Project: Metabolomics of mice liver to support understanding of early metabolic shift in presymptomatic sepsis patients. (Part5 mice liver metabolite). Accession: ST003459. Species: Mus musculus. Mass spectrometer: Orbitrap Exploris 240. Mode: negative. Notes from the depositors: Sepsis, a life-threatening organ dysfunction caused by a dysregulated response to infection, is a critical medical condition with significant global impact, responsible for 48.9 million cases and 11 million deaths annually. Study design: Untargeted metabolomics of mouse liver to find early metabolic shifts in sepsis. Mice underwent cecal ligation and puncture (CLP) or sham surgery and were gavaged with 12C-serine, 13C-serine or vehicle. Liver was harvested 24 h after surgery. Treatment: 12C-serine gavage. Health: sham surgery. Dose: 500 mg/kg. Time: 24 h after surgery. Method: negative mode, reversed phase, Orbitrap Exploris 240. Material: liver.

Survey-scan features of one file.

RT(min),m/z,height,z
0.05,349.829,7.7e4,-
0.06,126.881,6.5e4,-
0.06,133.906,6.2e4,-
0.09,159.897,6.0e4,-
0.10,201.889,1.7e5,-
0.10,221.842,9.7e4,-
0.10,197.808,5.8e4,-
0.10,257.819,3.8e4,-
0.11,163.847,1.4e5,-
0.11,203.886,1.3e5,-
0.11,161.850,1.3e5,-
0.11,209.834,1.2e5,-
0.11,195.811,5.3e4,-
0.11,265.851,4.1e4,-
0.11,165.844,3.9e4,-
0.11,199.805,3.8e4,-
0.11,255.822,3.5e4,-
0.12,347.832,6.9e4,-
0.12,123.878,6.4e4,-
0.12,344.829,3.5e4,-
0.12,267.848,3.2e4,-
0.13,189.870,7.3e4,-
0.13,213.873,6.3e4,-
0.13,464.760,3.1e4,-
0.13,179.841,3.1e4,-
0.14,169.925,1.2e5,-
0.14,219.863,1.2e5,-
0.14,242.888,4.8e4,-
0.14,131.952,4.7e4,-
0.14,145.881,3.6e4,-
0.16,129.867,1.1e5,-
0.16,231.871,9.6e4,-
0.16,234.924,7.1e4,-
0.19,143.935,1.6e5,-
0.19,150.983,8.5e4,-
0.19,525.808,3.6e4,-
0.19,538.747,3.4e4,-
0.20,209.927,4.3e4,-
0.20,646.686,3.9e4,-
0.20,229.937,3.7e4,-
0.21,654.720,7.0e4,1
0.21,146.931,5.4e4,-
0.21,188.942,5.2e4,-
0.21,222.950,4.5e4,-
0.21,186.934,3.0e4,-
0.23,274.859,9.6e4,-
0.23,334.880,6.0e4,-
0.23,203.906,5.2e4,-
0.24,102.934,1.3e5,-
0.24,349.868,1.2e5,-
0.24,611.718,1.0e5,1
0.24,232.931,9.4e4,-
0.24,498.785,6.8e4,-
0.24,148.919,6.3e4,-
0.24,509.797,5.1e4,-
0.24,104.929,4.9e4,-
0.24,100.953,4.6e4,-
0.24,339.838,4.2e4,-
0.24,123.911,4.0e4,-
0.24,322.879,3.9e4,-
0.24,492.795,3.6e4,-
0.24,566.721,3.5e4,-
0.24,324.835,3.4e4,-
0.24,318.867,3.3e4,-
0.25,494.790,1.6e5,1
0.25,154.947,1.5e5,-
0.25,100.905,1.4e5,-
0.25,482.790,1.3e5,1
0.25,554.720,1.2e5,1
0.25,182.897,1.2e5,-
0.25,334.864,1.1e5,-
0.25,362.875,1.1e5,1
0.25,453.786,1.0e5,-
0.25,335.862,8.9e4,-
0.25,121.913,8.3e4,-
0.25,138.907,7.9e4,-
0.25,262.858,7.2e4,-
0.25,184.957,7.2e4,-
0.25,199.936,6.7e4,-
0.25,408.789,6.4e4,-
0.25,280.869,5.7e4,-
0.25,92.920,5.7e4,-
0.25,163.929,5.5e4,-
0.25,263.866,5.3e4,-
0.25,316.870,5.1e4,-
0.25,340.855,4.9e4,-
0.25,420.790,4.8e4,-
0.25,342.871,4.5e4,-
0.25,321.872,4.5e4,-
0.25,476.818,4.1e4,-
0.25,292.869,3.7e4,-
0.25,196.805,3.6e4,-
0.25,486.786,3.5e4,-
0.25,558.716,3.4e4,-
0.25,185.947,3.4e4,-
0.25,447.815,3.4e4,-
0.25,599.718,3.2e4,-
0.25,305.860,3.2e4,-
0.26,416.797,1.0e5,1
0.26,188.933,9.6e4,-
